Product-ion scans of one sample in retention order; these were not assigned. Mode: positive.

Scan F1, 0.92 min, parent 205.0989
146.054 : 20
159.004 : 3
188.071 : 100
189.082 : 4
189.131 : 4
205.099 : 24

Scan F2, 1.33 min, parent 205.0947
121.012 : 4
141.951 : 4
144.078 : 7
146.059 : 8
151.074 : 3
159.088 : 5
160.075 : 6
161.042 : 5
188.071 : 100
189.072 : 21
190.073 : 4
205.097 : 32

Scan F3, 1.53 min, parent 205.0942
103.048 : 4
114.972 : 3
118.060 : 5
146.056 : 6
146.956 : 4
147.062 : 4
159.092 : 6
170.061 : 6
188.070 : 100
189.077 : 17
205.094 : 20

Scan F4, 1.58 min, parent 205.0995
144.078 : 6
158.961 : 5
159.095 : 3
188.069 : 100
189.073 : 16

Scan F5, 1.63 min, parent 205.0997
132.081 : 5
142.065 : 4
160.085 : 3
188.070 : 100
189.070 : 10
205.097 : 42

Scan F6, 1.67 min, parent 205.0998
146.058 : 10
165.088 : 3
168.118 : 3
176.014 : 4
188.071 : 100
189.073 : 10
205.098 : 13

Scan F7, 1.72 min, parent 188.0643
118.059 : 25
124.123 : 32
144.077 : 27
146.064 : 100
146.963 : 27
147.064 : 23
161.042 : 32
169.074 : 19
170.059 : 40
182.947 : 13
184.031 : 28

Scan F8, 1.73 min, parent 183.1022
141.958 : 15
159.964 : 11
161.968 : 13
177.993 : 13
183.100 : 100

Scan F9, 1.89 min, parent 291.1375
123.051 : 11
139.043 : 13
226.906 : 7
227.177 : 4
247.144 : 4
291.141 : 100

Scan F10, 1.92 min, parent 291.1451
107.072 : 100
139.039 : 82
147.039 : 96
207.062 : 62
273.146 : 53

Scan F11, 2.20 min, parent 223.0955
113.022 : 12
177.053 : 7
182.982 : 8
197.054 : 7
201.993 : 5
207.074 : 4
216.970 : 7
223.093 : 100

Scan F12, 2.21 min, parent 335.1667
167.070 : 6
243.106 : 6
245.077 : 8
271.099 : 3
275.131 : 7
275.177 : 9
335.168 : 100

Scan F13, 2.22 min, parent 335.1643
122.034 : 8
137.060 : 8
138.062 : 7
163.075 : 6
167.070 : 15
270.076 : 5
277.107 : 7
303.118 : 6
313.204 : 9
335.168 : 100

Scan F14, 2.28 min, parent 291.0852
123.046 : 99
124.046 : 16
139.038 : 60
140.043 : 10
147.040 : 14
151.028 : 13
158.926 : 10
165.031 : 10
165.054 : 67
166.056 : 30
179.069 : 23
189.056 : 11
203.072 : 28
206.086 : 18
207.063 : 25
208.057 : 10
246.078 : 12
251.071 : 15
256.117 : 11
273.069 : 22
289.126 : 9
291.083 : 100

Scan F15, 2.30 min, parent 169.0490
109.028 : 12
120.982 : 5
130.005 : 2
141.057 : 16
142.057 : 7
151.058 : 7
154.026 : 6
169.051 : 100

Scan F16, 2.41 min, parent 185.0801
125.056 : 6
125.096 : 9
153.055 : 49
154.059 : 6
154.112 : 3
157.024 : 6
163.115 : 16
185.079 : 100

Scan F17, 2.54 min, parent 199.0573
97.064 : 11
99.042 : 12
111.080 : 11
121.022 : 9
123.048 : 13
140.045 : 100
155.069 : 72
156.072 : 14
173.077 : 27
174.969 : 8
175.100 : 13
181.051 : 14
181.082 : 12
199.060 : 45

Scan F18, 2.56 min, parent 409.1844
126.024 : 100
167.032 : 76
182.056 : 78
184.066 : 96
203.924 : 24
235.095 : 65
268.079 : 92
287.917 : 65

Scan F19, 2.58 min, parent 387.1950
121.096 : 14
133.091 : 8
162.072 : 12
180.151 : 14
189.125 : 30
192.070 : 11
205.014 : 12
206.106 : 11
207.138 : 100
208.140 : 11
222.009 : 11
225.149 : 11
254.154 : 17
300.105 : 11
302.017 : 9
306.055 : 9
306.139 : 9
322.955 : 13
343.070 : 14
369.184 : 11
371.119 : 9
371.228 : 36

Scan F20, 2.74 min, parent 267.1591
177.128 : 8
191.129 : 10
220.041 : 2
231.286 : 2
249.116 : 14
249.144 : 6
249.746 : 3
250.055 : 1
251.137 : 9
267.155 : 100

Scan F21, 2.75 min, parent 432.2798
133.089 : 25
155.036 : 7
175.089 : 6
177.120 : 6
193.064 : 7
219.137 : 6
233.063 : 5
267.101 : 5
267.262 : 4
274.080 : 4
303.111 : 4
304.094 : 5
328.214 : 8
375.097 : 5
392.063 : 5
397.239 : 5
403.074 : 5
406.059 : 4
413.188 : 6
414.210 : 6
415.251 : 100
416.257 : 29

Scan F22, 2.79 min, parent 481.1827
124.084 : 12
137.061 : 100
167.073 : 16
184.065 : 10
197.081 : 10
201.049 : 10
233.063 : 11
265.084 : 27
267.101 : 12
268.068 : 18
283.092 : 20
285.110 : 25
286.106 : 20
297.110 : 30
302.092 : 12
315.124 : 49
325.056 : 13
338.138 : 10
352.014 : 14
387.126 : 13
407.154 : 11
463.169 : 13

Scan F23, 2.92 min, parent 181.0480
96.050 : 14
97.027 : 3
138.100 : 11
141.124 : 12
153.053 : 8
181.047 : 100

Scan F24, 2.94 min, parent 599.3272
181.053 : 16
223.005 : 6
229.088 : 7
233.079 : 7
239.130 : 8
242.092 : 6
247.045 : 8
247.122 : 10
249.110 : 46
252.123 : 8
267.125 : 38
295.120 : 6
310.123 : 7
312.061 : 8
322.037 : 6
339.052 : 6
339.118 : 7
357.136 : 6
411.228 : 6
596.364 : 6
597.044 : 6
599.323 : 100

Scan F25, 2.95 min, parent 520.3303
133.089 : 16
134.094 : 18
177.110 : 12
181.044 : 12
188.985 : 18
219.098 : 39
262.038 : 14
262.102 : 15
268.098 : 12
269.118 : 12
273.039 : 12
291.116 : 12
304.930 : 12
309.180 : 15
430.173 : 12
449.964 : 11
463.068 : 12
489.493 : 17
503.306 : 76
504.296 : 33
504.329 : 21
520.337 : 100

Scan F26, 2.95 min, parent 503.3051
89.059 : 32
133.081 : 65
153.834 : 7
172.008 : 21
175.090 : 25
177.113 : 38
190.062 : 13
191.030 : 22
221.137 : 22
259.892 : 7
265.154 : 18
291.131 : 14
315.005 : 16
375.106 : 11
390.977 : 4
415.240 : 19
421.457 : 7
501.182 : 15
503.299 : 100

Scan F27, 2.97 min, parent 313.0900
91.056 : 20
107.052 : 14
151.040 : 100
152.039 : 14
165.059 : 12
175.133 : 15
181.050 : 19
183.095 : 17
188.974 : 13
209.120 : 14
213.079 : 16
219.015 : 14
225.110 : 15
235.083 : 14
241.154 : 11
243.038 : 19
279.138 : 15
289.053 : 12
295.186 : 15
297.148 : 16
297.187 : 19
311.254 : 14

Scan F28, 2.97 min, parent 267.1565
167.098 : 3
169.012 : 4
170.073 : 9
175.074 : 3
187.076 : 7
189.085 : 4
190.054 : 4
191.106 : 4
203.070 : 3
205.082 : 5
206.093 : 4
218.089 : 4
223.096 : 3
231.098 : 2
233.738 : 2
237.104 : 3
243.989 : 1
249.113 : 25
249.822 : 1
250.115 : 5
267.156 : 100

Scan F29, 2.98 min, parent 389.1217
149.025 : 18
163.072 : 8
175.075 : 11
177.007 : 6
181.083 : 6
192.040 : 32
199.071 : 7
235.057 : 7
242.099 : 8
248.028 : 8
254.973 : 8
287.134 : 11
304.133 : 7
325.161 : 9
333.067 : 9
369.124 : 16
371.159 : 6
371.197 : 12
373.180 : 9
385.105 : 8
387.103 : 8
389.118 : 100

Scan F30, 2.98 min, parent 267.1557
99.047 : 7
137.096 : 6
144.057 : 6
159.080 : 10
187.078 : 5
191.037 : 8
198.957 : 4
204.079 : 10
205.121 : 6
215.108 : 5
221.117 : 6
221.168 : 9
222.032 : 8
231.099 : 4
249.112 : 100
249.190 : 6
250.113 : 13
260.109 : 8
267.153 : 65

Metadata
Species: Homo sapiens
Instrument: maXis
Preparation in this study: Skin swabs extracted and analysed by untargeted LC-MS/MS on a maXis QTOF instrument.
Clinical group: psoriasis
Material: skin swab
Project: Skin psoriasis molecular cartography study - full data - Subject 1-22
Tags: Skin, Psoriasis
MassIVE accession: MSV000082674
